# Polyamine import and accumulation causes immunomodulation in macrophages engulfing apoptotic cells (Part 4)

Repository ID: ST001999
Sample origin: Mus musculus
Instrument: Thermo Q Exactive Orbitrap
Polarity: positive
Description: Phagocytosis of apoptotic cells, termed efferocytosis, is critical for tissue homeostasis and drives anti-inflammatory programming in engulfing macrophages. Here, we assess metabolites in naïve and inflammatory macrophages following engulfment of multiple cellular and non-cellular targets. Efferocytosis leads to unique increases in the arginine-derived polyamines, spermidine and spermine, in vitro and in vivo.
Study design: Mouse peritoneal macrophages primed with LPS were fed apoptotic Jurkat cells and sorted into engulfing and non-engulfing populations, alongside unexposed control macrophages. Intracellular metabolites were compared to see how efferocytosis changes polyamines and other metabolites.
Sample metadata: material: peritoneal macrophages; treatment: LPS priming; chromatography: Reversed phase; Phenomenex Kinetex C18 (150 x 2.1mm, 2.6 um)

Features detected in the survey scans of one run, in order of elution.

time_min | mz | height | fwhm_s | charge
1.98 | 304.299 | 4.0e5 | 4 | 1
1.98 | 225.195 | 2.7e5 | 2 | -
1.98 | 270.253 | 1.3e5 | 2 | -
1.98 | 195.065 | 9.1e4 | 2 | -
1.98 | 246.152 | 8.6e4 | 2 | -
1.98 | 637.467 | 6.4e4 | 4 | -
1.98 | 203.052 | 5.2e4 | 2 | -
1.98 | 149.023 | 4.8e4 | 2 | -
1.98 | 752.556 | 3.5e4 | 2 | -
1.98 | 766.536 | 3.4e4 | 4 | -
1.98 | 356.242 | 3.4e4 | 3 | -
1.98 | 258.279 | 2.9e4 | 4 | -
1.98 | 707.539 | 2.0e4 | 2 | -
1.99 | 190.126 | 3.0e4 | 2 | -
1.99 | 286.237 | 2.9e4 | 4 | -
1.99 | 284.185 | 2.6e4 | 2 | -
1.99 | 357.137 | 2.4e4 | 2 | -
1.99 | 261.109 | 1.9e4 | 3 | -
1.99 | 193.158 | 9.4e4 | 3 | -
1.99 | 163.075 | 6.0e4 | 3 | -
1.99 | 272.221 | 5.6e4 | 4 | -
1.99 | 239.127 | 4.8e4 | 2 | -
2.00 | 273.253 | 1.1e6 | 2 | 1
2.00 | 140.082 | 4.0e5 | 2 | -
2.00 | 250.177 | 1.9e5 | 3 | 1
2.00 | 211.169 | 1.2e5 | 2 | -
2.00 | 229.179 | 8.9e4 | 2 | -
2.00 | 175.148 | 4.8e4 | 2 | -
2.00 | 301.284 | 4.8e4 | 2 | -
2.00 | 426.320 | 4.5e4 | 1 | -
2.00 | 373.273 | 3.5e4 | 2 | -
2.01 | 218.154 | 8.0e4 | 1 | -
2.01 | 285.253 | 7.8e4 | 2 | -
2.01 | 223.169 | 5.2e4 | 3 | -
2.01 | 223.063 | 3.4e5 | 2 | -
2.01 | 240.195 | 2.1e5 | 2 | 1
2.01 | 191.164 | 3.5e4 | 2 | -
2.01 | 264.090 | 3.2e4 | 2 | -
2.01 | 293.108 | 2.1e4 | 2 | -
2.02 | 279.093 | 3.6e5 | 2 | 1
2.02 | 432.237 | 2.7e5 | 2 | 1
2.02 | 404.206 | 7.1e4 | 2 | 1
2.02 | 387.179 | 6.3e4 | 2 | 1
2.02 | 224.062 | 4.7e4 | 2 | -
2.02 | 225.060 | 3.2e4 | 2 | -
2.02 | 497.342 | 2.3e4 | 4 | -
2.03 | 277.179 | 2.6e4 | 2 | -
2.03 | 547.357 | 2.0e4 | 4 | -
2.03 | 352.181 | 1.9e4 | 2 | -
2.03 | 450.320 | 2.4e4 | 3 | 1
2.03 | 192.138 | 2.4e4 | 3 | -
2.04 | 100.063 | 5.2e5 | 2 | -
2.06 | 311.184 | 3.9e4 | 3 | -
2.06 | 343.295 | 2.8e4 | 5 | 1
2.06 | 242.211 | 2.3e4 | 3 | -
2.06 | 100.040 | 4.8e5 | 3 | -
2.06 | 209.153 | 1.3e5 | 3 | 1
2.06 | 158.154 | 9.8e4 | 3 | 1
2.06 | 387.192 | 8.7e4 | 3 | 1
2.06 | 432.250 | 6.4e4 | 3 | 1
2.06 | 404.218 | 5.0e4 | 3 | -
2.06 | 593.441 | 3.2e4 | 7 | 2
2.06 | 254.211 | 3.1e4 | 3 | -
2.06 | 666.550 | 2.5e4 | 8 | 1
2.08 | 81.045 | 8.9e5 | 2 | -
2.08 | 72.069 | 3.5e5 | 3 | -
2.08 | 72.045 | 1.9e5 | 3 | -
2.08 | 295.189 | 3.1e4 | 3 | -
2.08 | 252.231 | 2.3e4 | 3 | -
2.09 | 249.205 | 3.5e4 | 3 | -
2.09 | 128.118 | 2.7e4 | 3 | -
2.10 | 124.087 | 1.4e6 | 3 | -
2.11 | 100.040 | 1.3e6 | 5 | 1
2.11 | 71.061 | 1.3e6 | 3 | -
2.11 | 72.045 | 5.5e5 | 2 | -
2.11 | 136.087 | 1.5e5 | 3 | -
2.11 | 118.069 | 7.4e4 | 13 | -
2.11 | 256.226 | 4.1e4 | 3 | -
2.13 | 571.427 | 4.7e4 | 6 | 2
2.13 | 278.247 | 1.0e5 | 3 | 1
2.14 | 95.061 | 3.4e5 | 3 | -
2.14 | 238.129 | 1.9e5 | 13 | -
2.14 | 549.414 | 4.9e4 | 4 | 2
2.14 | 113.067 | 3.6e4 | 5 | -
2.14 | 227.200 | 2.7e4 | 3 | -
2.14 | 288.252 | 3.8e4 | 2 | -
2.16 | 294.242 | 2.8e4 | 3 | -
2.16 | 113.068 | 3.6e4 | 4 | -
2.18 | 74.061 | 5.6e5 | 4 | -
2.18 | 100.040 | 9.9e5 | 10 | -
2.18 | 72.045 | 8.7e5 | 9 | -
2.18 | 75.056 | 4.4e5 | 8 | -
2.18 | 139.074 | 2.3e5 | 6 | -
2.18 | 153.089 | 1.7e5 | 26 | -
2.18 | 141.079 | 1.2e5 | 17 | -
2.18 | 113.067 | 5.1e4 | 4 | -
2.18 | 180.090 | 3.8e4 | 22 | -
2.18 | 86.037 | 3.5e4 | 5 | -
2.18 | 180.100 | 3.2e4 | 3 | -
2.18 | 124.082 | 3.1e4 | 3 | -
2.19 | 124.082 | 3.0e4 | 4 | -
2.20 | 190.108 | 2.4e4 | 14 | -
2.21 | 74.097 | 1.2e6 | 3 | -
2.21 | 505.388 | 4.5e4 | 2 | 2
2.21 | 527.401 | 4.1e4 | 8 | 2
2.21 | 625.430 | 4.1e4 | 1 | 2
2.21 | 603.417 | 3.6e4 | 2 | -
2.21 | 354.284 | 3.5e4 | 2 | -
2.21 | 240.180 | 3.0e4 | 6 | -
2.21 | 114.103 | 2.1e4 | 14 | -
2.21 | 280.263 | 3.9e5 | 2 | 1
2.21 | 97.064 | 9.9e4 | 15 | -
2.21 | 100.059 | 7.9e4 | 2 | -
2.21 | 343.331 | 6.0e4 | 2 | -
2.21 | 82.066 | 4.7e4 | 12 | -
2.21 | 137.058 | 2.2e4 | 24 | -
2.21 | 140.071 | 2.0e4 | 14 | -
2.21 | 119.045 | 1.9e4 | 5 | -
2.22 | 559.391 | 4.0e4 | 2 | 2
2.22 | 581.404 | 4.0e4 | 2 | -
2.22 | 537.378 | 6.8e4 | 2 | 2
2.22 | 123.075 | 6.1e4 | 14 | -
2.22 | 267.171 | 5.9e4 | 2 | -
2.22 | 178.085 | 4.6e4 | 17 | -
2.22 | 239.132 | 2.1e4 | 17 | -
2.22 | 170.092 | 2.0e4 | 6 | -
2.23 | 124.051 | 6.1e5 | 7 | -
2.23 | 515.365 | 5.7e4 | 3 | -
2.23 | 195.087 | 4.3e4 | 21 | -
2.23 | 170.056 | 3.5e4 | 14 | -
2.23 | 159.066 | 2.9e4 | 11 | -
2.23 | 122.059 | 2.3e4 | 3 | -
2.23 | 391.283 | 2.1e4 | 11 | -
2.23 | 132.085 | 2.0e4 | 12 | -
2.24 | 493.352 | 6.8e4 | 3 | 2
2.24 | 81.043 | 5.9e4 | 4 | -
2.24 | 118.065 | 2.3e4 | 11 | -
2.24 | 294.263 | 2.3e4 | 2 | -
2.24 | 94.066 | 2.3e4 | 7 | -
2.24 | 277.236 | 2.1e4 | 2 | -
2.24 | 471.339 | 7.0e4 | 3 | 2
2.24 | 343.153 | 6.0e4 | 2 | -
2.24 | 163.075 | 5.5e4 | 2 | -
2.24 | 219.195 | 4.1e4 | 2 | -
2.24 | 388.210 | 3.9e4 | 2 | -
2.24 | 236.221 | 2.2e4 | 2 | -
2.24 | 155.069 | 1.9e4 | 18 | -
2.25 | 296.257 | 1.4e5 | 2 | 1
2.25 | 140.077 | 8.9e4 | 3 | -
2.25 | 360.179 | 5.0e4 | 2 | -
2.25 | 200.200 | 4.8e4 | 3 | -
2.25 | 449.326 | 4.7e4 | 2 | 2
2.25 | 107.071 | 4.5e4 | 13 | -
2.25 | 365.135 | 3.3e4 | 1 | -
2.25 | 125.107 | 2.6e4 | 7 | -
2.25 | 389.110 | 2.4e4 | 1 | -
2.25 | 235.168 | 2.2e4 | 3 | -
2.25 | 131.081 | 3.9e5 | 17 | -
2.25 | 90.055 | 3.6e5 | 14 | -
2.25 | 102.055 | 1.5e5 | 17 | -
2.25 | 92.035 | 6.5e4 | 7 | -
2.25 | 341.315 | 3.2e4 | 3 | -
2.26 | 74.061 | 6.2e5 | 3 | -
2.26 | 68.050 | 5.8e5 | 11 | -
2.26 | 83.058 | 3.1e5 | 4 | -
2.26 | 74.048 | 2.8e5 | 8 | -
2.26 | 399.249 | 1.6e5 | 2 | 1
2.26 | 140.086 | 7.2e4 | 7 | -
2.26 | 158.092 | 7.1e4 | 20 | -
2.26 | 113.074 | 4.7e4 | 4 | -
2.26 | 85.038 | 4.1e4 | 4 | -
2.26 | 116.082 | 4.0e4 | 22 | -
2.26 | 104.035 | 3.4e4 | 13 | -
2.26 | 792.565 | 2.9e4 | 1 | -
2.26 | 116.054 | 2.1e4 | 14 | -
2.27 | 444.307 | 3.4e4 | 1 | -
2.27 | 704.513 | 2.0e4 | 2 | -
2.27 | 748.535 | 1.9e4 | 1 | -
2.28 | 112.051 | 4.4e5 | 12 | -
2.28 | 156.040 | 6.8e4 | 12 | -
2.28 | 142.086 | 5.1e4 | 9 | -
2.28 | 108.068 | 3.8e4 | 14 | -
2.28 | 660.487 | 2.4e4 | 2 | -
2.28 | 84.058 | 4.6e5 | 8 | -
2.28 | 88.040 | 7.1e4 | 8 | -
2.28 | 117.030 | 6.5e4 | 12 | -
2.28 | 226.216 | 6.3e4 | 3 | -
2.28 | 149.094 | 6.1e4 | 15 | -
2.28 | 131.045 | 4.6e4 | 10 | -
2.28 | 616.461 | 3.8e4 | 2 | -
2.28 | 162.090 | 3.8e4 | 18 | -
2.28 | 96.045 | 2.3e4 | 8 | -
2.28 | 127.074 | 2.0e4 | 4 | -
2.28 | 141.053 | 2.0e4 | 8 | -
2.28 | 116.046 | 2.0e4 | 13 | -
2.29 | 122.071 | 1.0e6 | 25 | -
2.29 | 72.045 | 8.1e5 | 2 | -
2.29 | 95.061 | 6.9e5 | 11 | 1
2.29 | 115.050 | 4.1e5 | 21 | -
2.29 | 139.074 | 2.4e5 | 13 | -
2.29 | 87.056 | 2.2e5 | 13 | -
2.29 | 103.051 | 1.6e5 | 17 | -
2.29 | 82.053 | 1.4e5 | 14 | -
2.29 | 86.061 | 1.3e5 | 16 | -
2.29 | 140.045 | 9.6e4 | 16 | -
2.29 | 198.087 | 9.0e4 | 3 | -
2.29 | 168.076 | 5.9e4 | 16 | -
2.29 | 145.061 | 4.9e4 | 4 | -
2.29 | 150.090 | 4.8e4 | 9 | -
2.29 | 86.037 | 4.6e4 | 13 | -
2.29 | 128.071 | 4.6e4 | 17 | -
2.29 | 132.055 | 4.1e4 | 15 | -
2.29 | 211.082 | 4.0e4 | 13 | -
2.29 | 174.112 | 3.9e4 | 12 | -
2.29 | 139.050 | 3.8e4 | 11 | -
2.29 | 183.087 | 3.6e4 | 15 | -
2.29 | 130.050 | 3.1e4 | 9 | -
2.29 | 184.072 | 2.9e4 | 2 | -
2.29 | 572.435 | 2.9e4 | 2 | -
2.29 | 126.074 | 2.7e4 | 2 | -
2.29 | 142.097 | 2.7e4 | 18 | -
2.29 | 206.103 | 2.6e4 | 11 | -
2.29 | 306.263 | 2.4e4 | 2 | -
2.29 | 158.056 | 2.4e4 | 8 | -
2.29 | 197.066 | 2.2e4 | 3 | -
2.29 | 129.102 | 2.2e4 | 4 | -
2.29 | 152.045 | 2.0e4 | 13 | -
2.29 | 169.072 | 2.0e4 | 7 | -
2.29 | 75.032 | 2.0e4 | 9 | -
2.29 | 75.064 | 1.9e4 | 8 | -
2.30 | 163.097 | 1.3e6 | 10 | -
2.30 | 124.051 | 7.2e5 | 11 | -
2.30 | 97.076 | 7.0e5 | 9 | -
2.30 | 68.050 | 6.3e5 | 6 | 1
2.30 | 136.087 | 3.5e5 | 16 | 1
2.30 | 161.082 | 3.0e5 | 16 | 1
2.30 | 80.050 | 2.9e5 | 7 | -
2.30 | 108.056 | 1.8e5 | 16 | 1
2.30 | 87.092 | 1.8e5 | 5 | -
2.30 | 96.069 | 1.8e5 | 10 | -
2.30 | 142.061 | 1.7e5 | 18 | -
2.30 | 111.092 | 1.6e5 | 16 | -
2.30 | 73.040 | 1.3e5 | 7 | -
2.30 | 128.118 | 1.1e5 | 8 | -
2.30 | 134.071 | 1.1e5 | 16 | -
2.30 | 116.058 | 1.1e5 | 12 | -
2.30 | 115.087 | 1.1e5 | 13 | -
2.30 | 150.066 | 8.7e4 | 18 | -
2.30 | 177.077 | 8.7e4 | 16 | -
2.30 | 175.097 | 8.4e4 | 18 | -
2.30 | 151.098 | 8.0e4 | 15 | -
2.30 | 70.066 | 7.9e4 | 5 | -
2.30 | 191.092 | 7.2e4 | 16 | -
2.30 | 150.102 | 6.4e4 | 7 | -
2.30 | 181.108 | 6.1e4 | 17 | -
2.30 | 136.050 | 6.0e4 | 17 | -
2.30 | 174.090 | 5.9e4 | 25 | -
2.30 | 193.108 | 5.9e4 | 18 | -
2.30 | 126.079 | 5.6e4 | 4 | -
2.30 | 137.071 | 5.4e4 | 9 | -
2.30 | 119.061 | 5.4e4 | 2 | -
2.30 | 181.072 | 4.9e4 | 4 | -
2.30 | 164.082 | 4.8e4 | 20 | -
2.30 | 147.066 | 4.8e4 | 7 | -
2.30 | 93.045 | 4.6e4 | 3 | -
2.30 | 134.045 | 4.4e4 | 13 | -
2.30 | 157.060 | 4.0e4 | 19 | -
2.30 | 204.088 | 3.2e4 | 16 | -
2.30 | 106.050 | 3.2e4 | 10 | -
2.30 | 140.118 | 2.9e4 | 6 | -
2.30 | 188.093 | 2.9e4 | 6 | -
2.30 | 173.082 | 2.9e4 | 4 | -
2.30 | 186.087 | 2.7e4 | 9 | -
2.30 | 162.066 | 2.6e4 | 3 | -
2.30 | 128.045 | 2.5e4 | 12 | -
2.30 | 205.108 | 2.5e4 | 18 | -
2.30 | 103.087 | 2.4e4 | 3 | -
2.30 | 125.058 | 2.4e4 | 16 | -
2.30 | 167.129 | 2.4e4 | 14 | -
2.30 | 675.674 | 2.3e4 | 4 | -
2.30 | 189.113 | 2.3e4 | 10 | -
2.30 | 440.357 | 1.9e4 | 2 | -
2.30 | 153.085 | 1.9e4 | 17 | -
2.30 | 98.097 | 4.2e4 | 9 | -
2.32 | 203.143 | 8.6e4 | 5 | -
2.32 | 308.278 | 5.7e4 | 2 | -
2.32 | 352.304 | 3.2e4 | 2 | -
2.32 | 336.310 | 2.7e4 | 2 | -
2.32 | 502.346 | 2.1e4 | 2 | -
2.33 | 163.097 | 1.2e6 | 8 | -
2.33 | 140.076 | 6.9e4 | 9 | -
2.33 | 124.083 | 6.3e4 | 8 | -
2.33 | 113.067 | 5.5e4 | 11 | -
2.33 | 291.252 | 4.3e4 | 2 | -
2.33 | 99.019 | 3.9e4 | 12 | -
2.33 | 340.347 | 3.9e4 | 6 | -
2.33 | 403.246 | 2.3e4 | 2 | -
2.33 | 144.982 | 3.9e5 | 2 | -
2.33 | 105.043 | 2.7e5 | 3 | -
2.33 | 146.980 | 2.0e5 | 1 | -
2.33 | 151.074 | 4.4e4 | 16 | -
2.33 | 66.035 | 3.4e4 | 3 | -
2.34 | 72.045 | 6.8e5 | 2 | -
2.34 | 403.231 | 1.1e5 | 2 | -
2.34 | 448.289 | 4.8e4 | 2 | -
2.34 | 165.089 | 4.0e4 | 24 | -
2.34 | 124.093 | 2.6e4 | 8 | -
2.34 | 810.554 | 2.0e4 | 2 | -
2.34 | 106.052 | 2.0e4 | 11 | -
2.34 | 166.080 | 1.9e4 | 12 | -
2.35 | 280.263 | 5.2e4 | 3 | -
2.35 | 766.530 | 3.1e4 | 4 | 1
2.35 | 343.331 | 3.1e4 | 2 | -
2.35 | 160.074 | 1.0e5 | 20 | 1
2.35 | 100.052 | 7.0e4 | 1 | -
2.35 | 298.273 | 6.9e4 | 2 | -
2.35 | 109.040 | 5.7e4 | 11 | -
2.35 | 146.071 | 4.3e4 | 8 | -
2.35 | 121.076 | 3.7e4 | 10 | -
2.35 | 178.097 | 2.4e4 | 8 | -
2.35 | 133.076 | 2.3e4 | 2 | -
2.35 | 124.059 | 2.2e4 | 7 | -
2.36 | 124.083 | 4.9e4 | 8 | -
2.36 | 114.043 | 2.6e4 | 3 | -
2.36 | 165.113 | 4.5e4 | 9 | -
2.36 | 678.477 | 3.8e4 | 2 | 1
2.36 | 722.503 | 3.2e4 | 2 | -
2.36 | 172.096 | 2.9e4 | 17 | -
2.36 | 375.320 | 2.4e4 | 4 | -
2.37 | 634.451 | 3.6e4 | 2 | 1
2.37 | 159.066 | 3.3e4 | 7 | -
2.37 | 590.425 | 2.6e4 | 3 | -
2.37 | 170.117 | 2.5e4 | 3 | -
2.38 | 278.247 | 3.9e4 | 3 | -
2.39 | 546.398 | 2.2e4 | 3 | -
2.40 | 113.068 | 3.9e4 | 2 | -
2.40 | 458.346 | 2.5e4 | 2 | -
2.40 | 223.063 | 2.0e4 | 3 | -
2.40 | 502.372 | 2.0e4 | 3 | -
2.40 | 463.129 | 5.3e4 | 2 | 1
2.40 | 480.156 | 5.2e4 | 2 | 1
2.40 | 172.133 | 4.8e4 | 2 | -
2.41 | 182.985 | 7.3e4 | 18 | -
2.41 | 163.061 | 3.3e4 | 5 | -
2.41 | 140.077 | 5.0e4 | 2 | -
2.42 | 300.991 | 2.4e4 | 3 | -
2.43 | 322.294 | 2.4e4 | 6 | -
2.43 | 814.684 | 2.4e4 | 7 | -
2.43 | 72.045 | 7.2e5 | 7 | -
2.43 | 84.058 | 4.3e5 | 3 | -
2.43 | 98.060 | 5.5e4 | 23 | -
2.43 | 113.075 | 5.4e4 | 6 | -
2.43 | 526.291 | 3.5e4 | 6 | 1
2.43 | 99.059 | 2.7e4 | 3 | -
2.43 | 136.076 | 2.2e4 | 8 | -
2.43 | 130.533 | 2.0e4 | 23 | -
2.44 | 110.522 | 2.6e4 | 13 | -
2.44 | 674.460 | 2.1e4 | 2 | -
2.45 | 76.040 | 1.4e6 | 3 | -
2.45 | 170.096 | 8.8e5 | 23 | -
2.45 | 74.061 | 4.9e5 | 4 | 1
2.45 | 228.232 | 1.2e5 | 2 | 1
2.45 | 81.043 | 6.8e4 | 5 | -
2.45 | 125.084 | 6.7e4 | 23 | -
2.45 | 124.082 | 6.5e4 | 8 | -
2.45 | 81.053 | 2.4e4 | 4 | -
2.45 | 94.066 | 2.3e4 | 6 | -
2.45 | 118.065 | 2.0e4 | 6 | -
2.45 | 97.053 | 1.9e4 | 21 | -
2.46 | 82.053 | 1.4e5 | 9 | -
2.46 | 116.107 | 8.4e4 | 57 | -
2.46 | 125.095 | 3.7e4 | 13 | -
2.46 | 86.037 | 3.3e4 | 4 | -
2.46 | 132.055 | 3.2e4 | 6 | -
2.46 | 124.093 | 2.2e4 | 7 | -
2.47 | 378.320 | 7.5e4 | 2 | -
2.48 | 112.051 | 4.3e5 | 26 | -
2.48 | 124.051 | 6.4e5 | 7 | -
2.49 | 254.247 | 8.5e5 | 2 | 1
2.49 | 76.040 | 5.5e5 | 2 | -
2.49 | 100.059 | 8.7e4 | 2 | -
2.51 | 132.056 | 3.5e4 | 11 | -
2.51 | 184.108 | 2.1e4 | 15 | -
2.51 | 74.097 | 1.2e6 | 13 | -
2.51 | 113.067 | 4.3e4 | 4 | -
2.51 | 644.492 | 2.3e4 | 2 | -
2.52 | 600.466 | 3.2e4 | 2 | -
2.53 | 117.066 | 8.3e5 | 21 | -
2.53 | 72.045 | 6.9e5 | 7 | -
2.53 | 68.050 | 5.8e5 | 2 | -
2.53 | 74.061 | 4.1e5 | 3 | -
2.53 | 115.050 | 3.3e5 | 15 | -
2.53 | 113.075 | 5.7e4 | 30 | -
2.53 | 86.037 | 4.6e4 | 2 | -
2.53 | 152.045 | 2.3e4 | 6 | -
2.53 | 259.205 | 4.3e4 | 2 | -
2.53 | 556.440 | 2.8e4 | 2 | -
2.54 | 280.263 | 8.6e5 | 2 | 1
2.54 | 502.291 | 1.6e5 | 5 | 1
2.54 | 536.164 | 7.8e4 | 6 | 1
